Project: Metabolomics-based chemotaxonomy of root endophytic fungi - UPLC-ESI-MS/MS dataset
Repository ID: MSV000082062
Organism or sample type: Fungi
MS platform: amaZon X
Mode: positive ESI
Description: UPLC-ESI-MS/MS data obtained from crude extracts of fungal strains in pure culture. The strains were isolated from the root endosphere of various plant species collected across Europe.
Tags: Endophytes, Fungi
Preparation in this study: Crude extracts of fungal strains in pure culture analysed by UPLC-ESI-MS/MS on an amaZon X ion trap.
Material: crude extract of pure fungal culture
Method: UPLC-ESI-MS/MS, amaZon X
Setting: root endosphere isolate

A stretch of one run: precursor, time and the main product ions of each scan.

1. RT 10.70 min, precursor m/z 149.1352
Peak, mz, intensity %
1, 128.9556, 20
2, 130.9594, 76
3, 138.5840, 100

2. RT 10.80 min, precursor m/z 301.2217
Peak, mz, intensity %
1, 180.0265, 19
2, 180.9975, 12
3, 182.0657, 11
4, 199.8766, 11
5, 239.9909, 11
6, 245.0173, 56
7, 253.0944, 18
8, 256.0742, 11
9, 269.0121, 23
10, 281.0911, 100
11, 282.2340, 56
12, 283.1207, 15
13, 296.3016, 23
14, 299.2940, 27

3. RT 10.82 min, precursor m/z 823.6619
Peak, mz, intensity %
1, 369.1590, 16
2, 423.2274, 43
3, 477.2703, 30
4, 569.2148, 57
5, 570.2190, 12
6, 623.2586, 100
7, 624.2614, 30
8, 677.3088, 52
9, 695.3141, 27
10, 696.3464, 11
11, 751.3174, 52
12, 752.3276, 19
13, 769.3138, 66
14, 770.3280, 28

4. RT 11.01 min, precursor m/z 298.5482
Peak, mz, intensity %
1, 103.0844, 7
2, 180.0818, 36
3, 181.0803, 10
4, 183.0703, 23
5, 183.1980, 4
6, 219.0532, 7
7, 252.1749, 6
8, 268.2717, 5
9, 270.2455, 8
10, 278.8673, 10
11, 279.2339, 67
12, 279.9222, 100
13, 280.1359, 27
14, 281.1164, 19

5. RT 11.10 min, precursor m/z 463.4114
Peak, mz, intensity %
1, 156.0257, 5
2, 159.9281, 3
3, 199.0384, 15
4, 215.0255, 10
5, 216.0789, 3
6, 337.1164, 100
7, 338.1208, 17
8, 377.1399, 23
9, 379.1206, 3
10, 384.2580, 4
11, 416.0247, 3
12, 444.2103, 4
13, 445.3299, 4
14, 447.1695, 4

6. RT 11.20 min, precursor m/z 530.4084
Peak, mz, intensity %
1, 171.0700, 11
2, 173.1207, 16
3, 215.0707, 11
4, 283.2029, 49
5, 307.1493, 11
6, 392.2224, 29
7, 402.1918, 34
8, 420.1813, 100
9, 421.1709, 27
10, 424.2054, 26
11, 425.2518, 17
12, 502.2253, 23
13, 512.2280, 51
14, 513.2343, 28

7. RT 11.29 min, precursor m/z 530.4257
Peak, mz, intensity %
1, 173.1530, 31
2, 265.2071, 10
3, 283.1574, 55
4, 284.1427, 8
5, 360.1385, 9
6, 385.1172, 10
7, 402.1731, 57
8, 403.2487, 25
9, 420.1760, 100
10, 421.1963, 29
11, 510.4404, 31
12, 511.3670, 23
13, 512.2417, 39
14, 513.2298, 25

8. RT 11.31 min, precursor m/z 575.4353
Peak, mz, intensity %
1, 455.3404, 100
2, 495.3538, 28
3, 516.1822, 21
4, 524.2836, 21
5, 526.1696, 40
6, 527.2589, 24
7, 530.3319, 31
8, 531.2849, 28
9, 538.2354, 22
10, 542.2363, 24
11, 555.3496, 35
12, 556.2424, 92
13, 557.2162, 58
14, 558.1782, 75

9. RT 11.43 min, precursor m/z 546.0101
Peak, mz, intensity %
1, 281.2272, 25
2, 337.1334, 8
3, 377.3476, 12
4, 420.2951, 16
5, 422.1777, 9
6, 438.1912, 10
7, 483.3320, 8
8, 501.3094, 10
9, 510.2768, 30
10, 511.2219, 20
11, 526.2446, 56
12, 527.2892, 28
13, 528.2110, 100
14, 529.2416, 33

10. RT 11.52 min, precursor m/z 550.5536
Peak, mz, intensity %
1, 236.0936, 100
2, 236.9846, 17
3, 272.0986, 11
4, 294.0615, 10
5, 398.2846, 22
6, 414.2438, 18
7, 415.2261, 33
8, 441.2234, 21
9, 442.1451, 10
10, 491.2822, 22
11, 531.1870, 25
12, 531.3837, 10
13, 532.3232, 31
14, 533.2625, 18

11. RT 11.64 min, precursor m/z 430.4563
Peak, mz, intensity %
1, 174.0722, 9
2, 301.1773, 5
3, 311.2717, 100
4, 312.2527, 22
5, 315.1865, 18
6, 316.1433, 6
7, 317.1560, 20
8, 318.2454, 5
9, 319.1796, 22
10, 370.3051, 5
11, 383.2851, 4
12, 411.2679, 23
13, 412.3254, 17
14, 413.4022, 5

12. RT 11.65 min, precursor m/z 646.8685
Peak, mz, intensity %
1, 293.3127, 2
2, 460.2043, 2
3, 529.2729, 2
4, 574.3622, 100
5, 575.3167, 34
6, 576.4000, 8
7, 584.2095, 2
8, 610.3032, 14
9, 611.2975, 5
10, 612.2982, 4
11, 627.3372, 3
12, 628.1740, 2
13, 629.3211, 2
14, 630.2516, 2

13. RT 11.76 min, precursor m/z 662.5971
Peak, mz, intensity %
1, 218.0639, 12
2, 236.1084, 5
3, 336.1610, 100
4, 337.1393, 13
5, 338.1305, 7
6, 354.1678, 13
7, 449.2210, 26
8, 450.1360, 9
9, 481.2306, 5
10, 495.2531, 5
11, 549.2703, 96
12, 550.2784, 23
13, 551.2377, 4
14, 643.3289, 5

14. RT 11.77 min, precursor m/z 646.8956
Peak, mz, intensity %
1, 574.3452, 100
2, 575.3264, 34
3, 576.3386, 6
4, 586.2865, 6
5, 600.2887, 8
6, 603.2930, 16
7, 604.3204, 9
8, 610.3265, 15
9, 611.3348, 7
10, 612.3544, 11
11, 627.3223, 8
12, 628.2386, 6
13, 629.2439, 23
14, 630.2968, 8

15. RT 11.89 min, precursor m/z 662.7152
Peak, mz, intensity %
1, 218.0684, 15
2, 336.1185, 100
3, 337.1536, 27
4, 449.2496, 32
5, 495.2286, 19
6, 549.2540, 96
7, 550.2500, 21
8, 551.3080, 40
9, 588.3185, 18
10, 589.2754, 16
11, 607.3660, 23
12, 643.3394, 18
13, 644.3562, 31
14, 645.2214, 26

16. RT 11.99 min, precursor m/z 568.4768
Peak, mz, intensity %
1, 299.2059, 31
2, 371.2294, 66
3, 417.2716, 31
4, 460.1540, 31
5, 462.1579, 36
6, 523.2240, 41
7, 526.1644, 31
8, 532.9838, 28
9, 533.3284, 31
10, 540.1841, 31
11, 550.2821, 100
12, 552.2888, 53
13, 553.2770, 36
14, 560.2095, 28

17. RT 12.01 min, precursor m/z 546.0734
Peak, mz, intensity %
1, 255.2225, 9
2, 297.1346, 20
3, 394.2544, 12
4, 420.1812, 13
5, 436.1554, 22
6, 473.2626, 23
7, 475.2850, 12
8, 509.2517, 18
9, 510.2518, 28
10, 511.1758, 10
11, 526.2113, 85
12, 527.2459, 54
13, 528.2031, 100
14, 529.2650, 51

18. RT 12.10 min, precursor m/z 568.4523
Peak, mz, intensity %
1, 297.9743, 50
2, 370.3718, 76
3, 427.2943, 55
4, 460.2471, 68
5, 530.8040, 40
6, 532.1709, 40
7, 533.2101, 59
8, 539.1869, 43
9, 540.1589, 51
10, 549.4244, 83
11, 550.2708, 100
12, 551.1976, 74
13, 551.5499, 60
14, 552.3954, 67

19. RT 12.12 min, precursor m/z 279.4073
Peak, mz, intensity %
1, 123.1594, 13
2, 135.0636, 12
3, 149.0657, 19
4, 151.0924, 12
5, 153.0045, 19
6, 177.0921, 18
7, 180.0164, 100
8, 195.1660, 17
9, 209.1347, 23
10, 223.0824, 24
11, 243.1577, 55
12, 259.1804, 19
13, 261.1732, 56
14, 262.2056, 27

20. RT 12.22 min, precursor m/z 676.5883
Peak, mz, intensity %
1, 218.0719, 14
2, 232.0496, 8
3, 336.1531, 84
4, 337.1577, 17
5, 350.1745, 38
6, 351.2424, 8
7, 354.1448, 11
8, 449.2318, 11
9, 463.2576, 24
10, 549.2531, 44
11, 550.2836, 14
12, 563.2607, 100
13, 564.2910, 23
14, 657.3499, 5

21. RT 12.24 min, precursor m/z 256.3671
Peak, mz, intensity %
1, 102.1073, 100
2, 116.0399, 41
3, 119.0843, 17
4, 125.1467, 15
5, 130.1703, 37
6, 144.1821, 27
7, 144.9806, 32
8, 159.0760, 27
9, 163.0629, 16
10, 171.0925, 22
11, 186.1262, 21
12, 199.1157, 17
13, 215.1507, 14
14, 233.9277, 14

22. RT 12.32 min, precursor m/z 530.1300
Peak, mz, intensity %
1, 281.1974, 48
2, 282.2462, 7
3, 295.2781, 6
4, 323.2365, 55
5, 324.1807, 10
6, 404.2075, 5
7, 408.2231, 5
8, 422.2370, 12
9, 494.2867, 5
10, 510.2582, 16
11, 511.2454, 100
12, 512.2407, 65
13, 513.2108, 25
14, 514.3000, 7

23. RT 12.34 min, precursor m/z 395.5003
Peak, mz, intensity %
1, 237.1335, 7
2, 241.1774, 8
3, 251.1671, 25
4, 253.1313, 11
5, 269.1811, 39
6, 271.1417, 10
7, 293.2281, 29
8, 294.2617, 12
9, 307.2190, 15
10, 311.1920, 100
11, 312.1996, 19
12, 325.1731, 15
13, 377.3203, 93
14, 378.2956, 26

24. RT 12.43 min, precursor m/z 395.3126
Peak, mz, intensity %
1, 253.1506, 16
2, 269.0626, 22
3, 271.1696, 15
4, 293.2237, 36
5, 307.2318, 30
6, 311.1956, 80
7, 318.2426, 46
8, 334.2904, 39
9, 335.2146, 17
10, 336.1905, 44
11, 358.2145, 31
12, 360.3349, 43
13, 376.2737, 22
14, 377.2935, 100

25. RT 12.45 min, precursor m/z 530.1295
Peak, mz, intensity %
1, 281.1952, 46
2, 282.2159, 11
3, 323.1685, 30
4, 324.2119, 14
5, 420.1802, 17
6, 422.2360, 100
7, 423.2419, 35
8, 424.2329, 13
9, 493.2104, 11
10, 494.2218, 14
11, 510.2625, 44
12, 511.2509, 66
13, 512.2535, 56
14, 513.2620, 28

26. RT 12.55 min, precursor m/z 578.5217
Peak, mz, intensity %
1, 170.9940, 4
2, 236.0701, 100
3, 237.0601, 12
4, 238.0347, 11
5, 272.1444, 3
6, 294.1191, 17
7, 476.4059, 4
8, 477.2982, 4
9, 531.1957, 2
10, 532.2736, 11
11, 533.2083, 5
12, 545.3685, 3
13, 560.3781, 10
14, 562.2891, 7

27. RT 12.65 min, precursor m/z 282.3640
Peak, mz, intensity %
1, 109.1216, 12
2, 121.1206, 12
3, 135.1133, 12
4, 149.1200, 17
5, 163.1186, 23
6, 177.1883, 13
7, 180.0238, 13
8, 191.1122, 10
9, 245.2088, 15
10, 247.2313, 100
11, 248.1776, 14
12, 263.2351, 47
13, 265.1918, 71
14, 266.2194, 14

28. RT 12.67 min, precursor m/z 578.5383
Peak, mz, intensity %
1, 236.0620, 100
2, 280.2427, 20
3, 294.2097, 29
4, 298.2887, 18
5, 423.3692, 17
6, 541.2268, 19
7, 545.2739, 18
8, 548.0269, 46
9, 559.2914, 64
10, 560.4589, 49
11, 561.3411, 31
12, 562.4388, 33
13, 569.1587, 18
14, 570.3761, 20

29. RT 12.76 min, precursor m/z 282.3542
Peak, mz, intensity %
1, 111.0547, 14
2, 121.1114, 16
3, 135.0864, 27
4, 149.1314, 15
5, 167.1164, 12
6, 180.0602, 45
7, 181.1051, 16
8, 191.1200, 21
9, 245.2153, 43
10, 247.1894, 100
11, 248.1757, 12
12, 263.1904, 100
13, 264.1923, 29
14, 265.2238, 90

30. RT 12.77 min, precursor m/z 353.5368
Peak, mz, intensity %
1, 102.0706, 39
2, 109.1097, 33
3, 187.0222, 32
4, 226.9906, 36
5, 277.0219, 39
6, 282.2407, 28
7, 306.1916, 29
8, 316.1255, 42
9, 324.2610, 32
10, 326.1787, 29
11, 334.2226, 100
12, 335.0637, 51
13, 335.3257, 32
14, 336.1513, 31
